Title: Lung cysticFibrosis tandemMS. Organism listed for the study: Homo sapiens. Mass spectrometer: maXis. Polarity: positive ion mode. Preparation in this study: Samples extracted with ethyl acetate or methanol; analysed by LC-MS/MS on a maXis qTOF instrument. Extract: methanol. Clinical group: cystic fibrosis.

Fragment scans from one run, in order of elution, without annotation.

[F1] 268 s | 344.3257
strong (>30%): 282.279 300.290
medium (5-30%): 165.902 242.935 264.270 277.870 283.282 301.293 313.278 326.302

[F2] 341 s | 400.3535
strong (>30%): 138.935 191.232 299.163 321.204 344.274 357.147 357.992 375.035 384.796 398.314

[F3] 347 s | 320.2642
strong (>30%): 183.143 195.031 221.974 227.978 242.953 251.231 278.035 286.071 315.080 318.237

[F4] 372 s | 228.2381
strong (>30%): 145.930 163.939 186.956
medium (5-30%): 101.932 115.988 143.834 181.947 194.939 204.913 216.167

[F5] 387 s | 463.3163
strong (>30%): 186.089 238.960 280.886 285.042 287.017 325.239 419.986 424.186 437.173 442.195

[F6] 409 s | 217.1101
strong (>30%): 131.086 140.983 147.087 176.926 209.132 215.095 215.126

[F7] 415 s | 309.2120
strong (>30%): 113.976 135.042 136.049 143.031 149.029 200.892 226.874 247.142 284.270 307.147

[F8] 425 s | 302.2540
strong (>30%): 135.116 214.932 238.945 242.978 245.896 251.982 261.754 280.836 282.290 283.121

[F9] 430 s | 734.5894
strong (>30%): 184.073
medium (5-30%): 107.025 185.075 250.135 337.151 378.322 424.336 448.990 449.864 731.593

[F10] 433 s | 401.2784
strong (>30%): 123.969 211.119 231.082 289.845 324.275 339.222 356.027 380.313 398.263 399.236

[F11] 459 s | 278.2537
strong (>30%): 122.109 137.035 149.027 160.977 169.973 179.177 181.121 213.920 236.880 261.217

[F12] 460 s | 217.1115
strong (>30%): 98.955 128.985 148.976 155.098 176.971 182.113 188.023 194.121 201.999

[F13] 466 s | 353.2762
strong (>30%): 110.999 231.857 235.132 248.903 336.377 338.339 350.259 350.766 351.160
medium (5-30%): 295.266

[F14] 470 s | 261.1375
strong (>30%): 160.905 195.136 197.925 199.134 199.912 220.973 242.213 243.183 259.075 259.120

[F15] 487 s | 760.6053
strong (>30%): 184.072
medium (5-30%): 142.031 146.989 185.077 186.079 549.241 697.312 757.506 757.848 758.557

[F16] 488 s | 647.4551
strong (>30%): 343.193
medium (5-30%): 344.198 345.213 361.205
weak (<5%): 298.121 333.166

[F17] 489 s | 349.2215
strong (>30%): 187.209 230.158 235.180 271.231 287.244 295.690 303.690 308.165 315.066 343.198

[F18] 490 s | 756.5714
strong (>30%): 184.072
medium (5-30%): 146.980 185.081 221.130 349.211 429.169 438.209 475.151 574.503 753.488

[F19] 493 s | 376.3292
strong (>30%): 99.016 103.946 259.119 265.257 266.251 278.099 317.274 334.161 339.286 373.271

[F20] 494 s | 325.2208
strong (>30%): 133.082 149.017 191.128 197.825 237.916 245.232 282.279 282.315 287.321 323.216

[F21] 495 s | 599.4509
strong (>30%): 319.193 337.203
medium (5-30%): 111.148 315.914 320.199 321.196 338.206 355.216 435.141 596.385

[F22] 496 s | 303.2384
strong (>30%): 111.120 138.980 140.820 182.906 189.166 222.766 247.245 265.142 288.235 301.130

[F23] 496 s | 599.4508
strong (>30%): 319.193 337.202
medium (5-30%): 123.951 162.207 223.090 252.721 320.195 322.197 338.205 459.318

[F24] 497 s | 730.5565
strong (>30%): 184.072
medium (5-30%): 104.108 123.056 292.970 524.175 590.815 665.013 713.422 727.452 728.467

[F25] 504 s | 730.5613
strong (>30%): 184.073
medium (5-30%): 99.137 130.092 163.845 185.086 292.007 312.265 727.453 728.314 728.468

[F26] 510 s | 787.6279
strong (>30%): 184.072
medium (5-30%): 156.987 158.962 185.076 198.974 586.914 611.162 692.849 714.746 783.565

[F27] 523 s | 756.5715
strong (>30%): 184.074
medium (5-30%): 104.108 146.982 184.030 313.275 426.971 442.256 488.866 551.505 552.501

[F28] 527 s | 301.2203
strong (>30%): 240.234 257.254 258.253
medium (5-30%): 109.104 117.092 258.066 258.136 276.260 286.283 299.283

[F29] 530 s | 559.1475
strong (>30%): 301.209
medium (5-30%): 225.061 287.003 301.059 355.069 373.098 375.102 502.348 557.331 557.412

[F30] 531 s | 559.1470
strong (>30%): 173.075 215.890 224.071 271.988 301.212 371.167 373.099 402.168 534.870
medium (5-30%): 145.082

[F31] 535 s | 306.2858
strong (>30%): 132.081 168.988 190.026 248.003 249.116 274.834 278.085 299.837 304.113 304.300

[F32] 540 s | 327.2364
strong (>30%): 167.144 172.138 182.035 195.175 259.087 266.259 284.290
medium (5-30%): 136.112 182.170 325.164

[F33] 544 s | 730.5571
strong (>30%): 184.073
medium (5-30%): 297.911 370.224 470.933 727.453 728.457
weak (<5%): 100.102 107.875 129.843 492.877

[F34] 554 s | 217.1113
strong (>30%): 100.062 145.860 162.973 179.033 189.122 192.129 213.816 214.166 215.087 215.124

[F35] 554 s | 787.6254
strong (>30%): 184.072
medium (5-30%): 143.019 146.974 161.949 185.071 340.248 385.234 569.311 600.589 783.569

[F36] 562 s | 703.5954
strong (>30%): 184.073
medium (5-30%): 158.963 226.950 230.995 359.331 362.921 430.929 561.884 660.737 691.373

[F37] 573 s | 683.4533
strong (>30%): 173.985 209.043 218.920 226.950 323.273 325.236 434.925 540.289 679.459 681.451

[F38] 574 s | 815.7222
strong (>30%): 184.073
medium (5-30%): 143.980 158.975 185.077 265.972 308.061 455.275 675.794 782.560 813.567

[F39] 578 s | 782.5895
strong (>30%): 146.982 184.073 779.532 780.552
medium (5-30%): 226.955 381.302 577.517 599.497 724.497 778.536

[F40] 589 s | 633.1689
strong (>30%): 148.081 163.118 225.045 341.009 358.057 371.100 430.929 569.309 617.443 621.386

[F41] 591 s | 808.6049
strong (>30%): 146.983 184.073 806.555
medium (5-30%): 184.000 600.502 603.536 604.532 669.160 804.544 805.551

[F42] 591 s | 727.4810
strong (>30%): 184.073
medium (5-30%): 219.082 247.211 248.222 385.234 395.231 415.194 506.454 677.363 709.453

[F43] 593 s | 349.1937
strong (>30%): 149.027 177.183 184.892 240.109 265.968 307.254 318.781 324.322 343.319 347.164

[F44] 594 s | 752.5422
strong (>30%): 146.981 184.074
medium (5-30%): 115.855 266.166 311.123 349.187 551.509 570.475 573.484 749.976

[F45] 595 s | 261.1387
strong (>30%): 222.191 259.081
medium (5-30%): 119.109 129.073 137.943 149.015 175.144 225.160 243.121 259.120

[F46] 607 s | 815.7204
strong (>30%): 184.073
medium (5-30%): 141.096 158.967 166.800 220.935 280.889 336.275 459.242 782.566 812.613

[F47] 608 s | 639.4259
strong (>30%): 149.134 216.938 229.136 284.277 301.142 393.288 529.499 573.387 603.602 606.876

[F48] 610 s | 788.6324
strong (>30%): 184.072 393.295 394.300 413.267 414.267 786.600
medium (5-30%): 302.145 395.304 415.278 734.523

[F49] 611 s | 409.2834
strong (>30%): 136.958 190.010 233.970 264.264 265.129 301.140 313.275 317.830 390.216 407.177

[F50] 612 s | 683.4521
strong (>30%): 200.117 280.982 399.254 414.257 442.881 548.677 559.306 613.334 643.299 681.426

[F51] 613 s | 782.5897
strong (>30%): 146.981 184.072 599.502
medium (5-30%): 393.301 413.274 577.515 578.525 723.483 779.536 780.435

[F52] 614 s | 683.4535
strong (>30%): 259.048 344.877 643.293 647.841 652.991 663.763 664.259 664.762 678.279 680.462

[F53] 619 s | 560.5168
strong (>30%): 173.074 186.160 226.948 361.998 363.172 377.146 481.294 494.729 516.306 558.444

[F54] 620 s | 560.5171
strong (>30%): 198.099 217.166 233.171 280.266 336.202 354.906 382.128 460.172 542.483 556.854

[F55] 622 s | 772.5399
strong (>30%): 158.966 184.075 226.954 339.284 362.926 430.913 459.242 498.908 556.849 770.501

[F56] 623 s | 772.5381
strong (>30%): 158.961 184.071 185.084 226.949 227.123 277.707 337.271 339.282 413.260 430.926

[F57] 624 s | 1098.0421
strong (>30%): 560.497 561.504
medium (5-30%): 243.943 349.170 398.144 539.147 549.358 562.510 566.472 566.893

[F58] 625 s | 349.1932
strong (>30%): 149.078 199.170 291.926 300.737 325.764 332.328 333.290 347.131

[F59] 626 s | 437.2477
strong (>30%): 98.973 171.103 217.011 236.984 284.123 288.919 301.062 321.730 329.080 435.265

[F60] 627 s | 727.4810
strong (>30%): 184.074 185.084 185.157 361.273 362.280 364.268 608.142 724.529
medium (5-30%): 203.175 583.501
